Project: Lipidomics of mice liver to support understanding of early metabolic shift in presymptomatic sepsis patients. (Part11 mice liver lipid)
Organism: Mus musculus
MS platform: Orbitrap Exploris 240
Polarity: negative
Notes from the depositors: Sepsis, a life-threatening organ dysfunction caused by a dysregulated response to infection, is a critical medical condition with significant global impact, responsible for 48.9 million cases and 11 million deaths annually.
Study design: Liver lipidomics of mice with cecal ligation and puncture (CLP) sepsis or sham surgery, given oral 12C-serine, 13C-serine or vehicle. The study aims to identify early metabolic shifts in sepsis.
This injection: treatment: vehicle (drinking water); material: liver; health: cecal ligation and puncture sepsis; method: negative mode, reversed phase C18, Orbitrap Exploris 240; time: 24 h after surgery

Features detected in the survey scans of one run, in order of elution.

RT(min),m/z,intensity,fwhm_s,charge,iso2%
6.15,706.821,8.4e4,11,-,-
6.15,1104.141,7.8e4,7,-,-
6.15,1001.096,7.7e4,5,-,-
6.15,686.477,6.3e4,4,-,-
6.16,919.183,3.7e5,8,-,-
6.16,1018.084,2.5e5,9,-,-
6.16,1001.159,1.5e5,8,-,-
6.16,446.905,9.0e4,12,-,-
6.16,895.154,9.0e4,6,-,-
6.16,560.819,7.6e4,7,-,-
6.16,1041.208,7.1e4,3,-,-
6.17,962.069,3.5e5,8,1,-
6.17,981.078,2.7e5,9,1,-
6.17,979.078,2.4e5,6,-,-
6.17,961.151,1.7e5,5,1,-
6.17,992.049,1.7e5,9,1,-
6.17,322.887,7.2e4,12,-,-
6.18,994.047,2.6e5,8,1,77
6.18,960.152,1.5e5,8,-,-
6.18,747.509,8.0e4,4,-,-
6.20,424.911,8.5e4,34,-,-
6.20,823.548,6.5e4,6,-,-
6.25,769.149,1.6e5,6,1,-
6.26,771.518,1.5e5,10,1,-
6.26,753.541,8.0e4,9,-,-
6.27,771.147,2.5e5,6,1,75
6.27,870.046,7.4e4,5,-,-
6.27,342.051,7.2e4,18,-,-
6.27,203.978,7.1e4,14,-,-
6.28,828.095,2.8e5,5,1,50
6.28,808.513,1.9e5,7,1,-
6.28,639.128,1.3e5,6,1,-
6.28,768.189,1.2e5,5,1,-
6.28,851.121,1.0e5,6,-,-
6.28,813.193,9.0e4,6,1,52
6.28,766.096,8.1e4,5,-,-
6.28,843.151,7.3e4,6,1,86
6.28,816.481,7.2e4,7,-,-
6.28,1222.449,6.7e4,7,-,-
6.29,521.083,3.9e5,5,1,35
6.29,611.133,2.9e5,5,1,41
6.29,878.521,2.1e5,8,-,-
6.29,755.175,1.9e5,7,-,-
6.29,756.175,1.6e5,5,-,-
6.29,742.155,1.6e5,7,1,62
6.29,849.123,1.2e5,6,-,-
6.29,850.124,1.1e5,5,-,-
6.29,775.066,1.0e5,6,-,-
6.29,1154.463,9.6e4,7,-,-
6.29,1014.478,9.5e4,7,-,-
6.29,773.068,9.2e4,7,-,-
6.29,978.507,9.2e4,9,-,-
6.29,868.048,8.5e4,5,-,-
6.29,1040.479,8.1e4,7,-,-
6.29,774.069,7.3e4,6,-,-
6.29,857.058,7.1e4,7,1,103
6.29,535.289,6.9e4,11,-,-
6.31,962.534,3.0e5,8,1,20
6.31,252.997,2.1e5,19,-,-
6.31,607.328,2.1e5,18,1,-
6.31,843.549,1.4e5,8,1,-
6.31,1030.522,1.3e5,8,1,-
6.31,757.173,1.3e5,5,-,-
6.31,1086.475,1.1e5,8,1,-
6.31,869.050,8.4e4,5,-,-
6.31,1030.459,8.1e4,6,-,-
6.31,1161.484,7.0e4,7,-,-
6.31,1082.466,6.7e4,7,1,-
6.32,816.530,3.4e5,7,1,47
6.32,1024.504,3.4e5,7,1,23
6.32,817.157,3.2e5,5,1,78
6.32,884.517,1.8e5,7,1,31
6.32,254.957,1.4e5,21,-,-
6.32,946.493,1.2e5,5,-,-
6.32,853.132,1.0e5,6,1,73
6.32,940.538,1.0e5,7,1,-
6.32,565.281,9.9e4,20,-,-
6.32,211.949,8.4e4,13,-,-
6.32,856.131,7.0e4,5,-,-
6.32,960.538,6.5e4,5,-,-
6.33,1092.493,1.6e5,9,1,-
6.33,728.108,1.4e5,5,-,-
6.33,910.521,1.1e5,8,1,-
6.33,879.525,1.1e5,7,1,-
6.33,931.149,1.0e5,6,-,-
6.33,212.911,1.0e5,7,-,-
6.33,952.505,1.0e5,6,-,-
6.33,1041.487,7.4e4,4,-,-
6.33,258.952,6.8e4,10,-,-
6.33,968.487,6.6e4,8,-,-
6.34,812.544,3.1e5,6,1,-
6.34,933.125,2.1e5,7,1,93
6.34,893.155,1.7e5,5,-,-
6.34,894.156,1.6e5,5,1,-
6.34,727.107,1.6e5,6,-,-
6.34,885.552,8.9e4,7,1,-
6.34,465.246,7.5e4,14,-,-
6.34,1160.480,7.5e4,8,-,-
6.34,988.535,6.9e4,6,-,-
6.35,932.148,1.1e5,5,-,-
6.35,494.106,8.8e4,12,-,-
6.35,1009.133,8.1e4,7,1,62
6.35,512.166,6.6e4,10,-,-
6.36,219.845,4.0e5,22,-,-
6.36,239.949,3.6e5,3,-,-
6.36,207.837,3.1e5,13,-,-
6.36,225.897,3.1e5,3,-,-
6.36,205.840,3.0e5,13,-,-
6.36,215.868,3.0e5,3,-,-
6.36,221.842,2.8e5,22,-,-
6.36,217.866,2.1e5,4,-,-
6.36,229.921,1.9e5,3,-,-
6.36,231.932,1.8e5,10,-,-
6.36,231.918,1.2e5,8,-,-
6.36,229.874,1.2e5,10,-,-
6.36,502.137,1.1e5,17,-,-
6.36,209.834,1.1e5,11,-,-
6.36,241.946,1.1e5,3,-,-
6.36,261.892,1.1e5,19,-,-
6.36,263.889,8.1e4,17,-,-
6.36,365.884,6.8e4,12,-,-
6.36,218.817,6.7e4,16,-,-
6.36,313.968,6.5e4,7,-,-
6.37,504.135,7.5e4,17,-,-
6.37,208.977,7.4e4,16,-,-
6.43,255.822,1.2e5,22,-,-
6.44,257.819,1.2e5,24,-,-
6.44,769.148,6.5e4,7,1,-
6.46,734.484,8.6e4,14,-,-
6.47,492.109,8.4e4,19,-,-
6.47,274.960,6.4e4,18,-,-
6.48,356.923,6.6e4,12,-,-
6.49,830.494,3.4e5,7,1,-
6.49,892.465,1.8e5,7,-,-
6.49,773.533,1.2e5,5,-,-
6.49,864.162,8.4e4,4,-,-
6.50,776.067,2.4e5,7,1,-
6.50,754.177,2.1e5,5,-,-
6.50,876.575,2.1e5,7,1,-
6.50,804.479,1.6e5,5,-,-
6.50,781.066,1.2e5,7,-,-
6.50,898.481,1.1e5,5,1,-
6.51,849.123,3.3e5,7,1,66
6.51,843.148,2.2e5,3,-,-
6.51,816.070,1.9e5,5,1,-
6.51,831.043,1.5e5,3,1,-
6.51,867.127,1.4e5,4,-,-
6.51,960.453,1.2e5,9,-,-
6.51,765.517,8.3e4,6,-,-
6.51,765.096,8.3e4,3,-,-
6.51,812.116,7.7e4,3,-,-
6.53,868.048,2.6e5,6,1,80
6.53,841.072,2.4e5,4,1,47
6.53,766.095,2.2e5,3,-,-
6.53,878.077,2.2e5,5,1,-
6.53,751.160,2.0e5,7,-,-
6.53,842.146,1.7e5,7,-,-
6.53,857.056,1.4e5,5,-,-
6.53,813.192,1.3e5,4,-,-
6.53,812.523,1.0e5,3,-,-
6.53,815.196,9.5e4,5,-,-
6.53,834.117,9.3e4,3,-,-
6.53,300.902,7.2e4,20,-,-
6.54,774.069,4.1e5,6,-,-
6.54,742.154,3.5e5,5,1,40
6.54,661.109,2.5e5,5,1,48
6.54,203.074,1.9e5,8,-,-
6.54,733.480,1.9e5,13,-,-
6.54,768.188,1.8e5,7,1,-
6.54,856.057,1.4e5,3,-,-
6.54,783.100,1.1e5,7,-,-
6.54,855.057,1.1e5,5,-,-
6.54,232.915,1.0e5,11,-,-
6.54,866.450,9.5e4,7,-,-
6.54,897.548,8.7e4,7,-,-
6.54,611.132,7.4e4,7,-,-
6.55,203.087,4.1e5,7,-,-
6.55,594.185,2.4e5,7,-,-
6.55,783.060,1.5e5,5,-,-
6.55,752.159,1.5e5,6,-,-
6.55,227.494,1.2e5,8,-,-
6.55,310.870,1.2e5,7,-,-
6.55,796.513,1.1e5,7,-,-
6.56,521.082,4.1e5,7,-,-
6.56,868.532,2.8e5,7,1,-
6.56,522.083,2.4e5,5,-,-
6.56,201.071,2.2e5,6,-,-
6.56,523.081,1.4e5,5,-,-
6.56,774.507,1.4e5,9,-,-
6.56,998.490,1.3e5,5,-,-
6.56,826.099,1.2e5,8,-,-
6.56,930.502,1.2e5,7,-,-
6.56,808.534,1.0e5,5,-,-
6.56,231.918,9.3e4,9,-,-
6.57,567.088,2.1e5,5,1,-
6.57,838.560,1.5e5,8,-,-
6.57,790.515,1.3e5,5,-,-
6.57,514.893,6.5e4,8,-,-
6.58,590.197,2.1e5,7,-,-
6.58,592.194,1.7e5,7,-,-
